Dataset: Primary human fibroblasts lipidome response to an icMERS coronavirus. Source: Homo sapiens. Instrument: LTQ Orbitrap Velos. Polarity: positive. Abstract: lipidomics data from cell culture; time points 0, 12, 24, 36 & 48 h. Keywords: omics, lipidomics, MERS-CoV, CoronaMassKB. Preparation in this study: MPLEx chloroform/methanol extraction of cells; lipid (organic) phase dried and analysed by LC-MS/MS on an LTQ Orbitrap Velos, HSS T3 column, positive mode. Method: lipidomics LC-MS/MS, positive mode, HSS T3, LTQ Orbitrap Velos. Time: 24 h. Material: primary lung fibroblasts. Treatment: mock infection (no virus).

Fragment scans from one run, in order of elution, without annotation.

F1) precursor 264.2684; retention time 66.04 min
Big peaks [> 50 %]: [132.074, 133.096]
Mid-size peaks [15–50 %]: [246.268]
Small peaks [≤ 15 %]: [82.071, 123.119, 135.074, 146.128, 147.163, 152.097, 153.162, 204.105, 206.221, 219.231, 259.193]

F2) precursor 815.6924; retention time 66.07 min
Big peaks [> 50 %]: [184.008]
Mid-size peaks [15–50 %]: [797.779]
Small peaks [≤ 15 %]: [185.014, 185.967]

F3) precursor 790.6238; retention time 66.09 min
Big peaks [> 50 %]: [184.027]
Mid-size peaks [15–50 %]: [185.016, 605.656]
Small peaks [≤ 15 %]: [186.042, 525.411, 649.706, 666.732, 731.603, 747.655, 771.828, 772.857]

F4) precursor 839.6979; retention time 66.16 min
Big peaks [> 50 %]: [183.964]
Mid-size peaks [15–50 %]: [780.714, 792.606, 821.718]
Small peaks [≤ 15 %]: [654.671, 655.829, 656.666, 698.779, 754.732, 762.668, 779.632, 781.766, 796.749, 822.695]

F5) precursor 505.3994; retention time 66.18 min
Big peaks [> 50 %]: [487.548]
Mid-size peaks [15–50 %]: [151.088, 488.550]
Small peaks [≤ 15 %]: [109.087, 123.011, 137.032, 139.079, 193.158, 351.384, 365.374, 379.420, 393.404, 445.480, 497.211]

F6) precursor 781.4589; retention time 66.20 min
Big peaks [> 50 %]: [407.472]
Mid-size peaks [15–50 %]: [340.067, 389.474, 764.410]
Small peaks [≤ 15 %]: [424.492, 640.833, 721.737, 763.141]

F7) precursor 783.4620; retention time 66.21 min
Big peaks [> 50 %]: [407.444, 408.470, 409.475, 723.625]
Mid-size peaks [15–50 %]: [389.439, 390.458, 391.470, 724.605, 765.639, 766.483]
Small peaks [≤ 15 %]: [340.016, 341.135, 342.057, 599.670]

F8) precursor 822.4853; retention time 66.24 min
Big peaks [> 50 %]: [184.022]
Mid-size peaks [15–50 %]: [763.696]
Small peaks [≤ 15 %]: [264.306, 462.434, 526.499, 554.552, 639.711, 642.893, 681.817, 762.808, 764.448, 804.017, 804.894, 805.869]

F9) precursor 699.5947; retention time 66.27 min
Big peaks [> 50 %]: [357.240, 429.337, 681.644]
Mid-size peaks [15–50 %]: [375.289]
Small peaks [≤ 15 %]: [253.249, 269.257, 339.324, 385.401, 411.227, 447.310, 601.621, 641.666, 680.966, 682.483]

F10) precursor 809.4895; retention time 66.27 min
Big peaks [> 50 %]: [184.074, 626.584]
Mid-size peaks [15–50 %]: [146.982, 750.578]
Small peaks [≤ 15 %]: [125.000, 185.077, 586.593, 603.534, 604.546, 625.515, 749.501]

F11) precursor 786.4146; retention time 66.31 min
Big peaks [> 50 %]: [184.025]
Small peaks [≤ 15 %]: [185.137, 364.399, 392.372, 395.447, 504.578, 522.480, 602.688, 645.829, 661.760, 726.632, 727.747, 767.787, 768.936]

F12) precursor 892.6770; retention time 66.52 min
Big peaks [> 50 %]: [183.969]
Mid-size peaks [15–50 %]: [522.656, 751.738, 761.731, 810.642, 833.590, 874.818]
Small peaks [≤ 15 %]: [523.590, 610.793, 829.839, 834.608, 849.716, 857.634, 875.787]
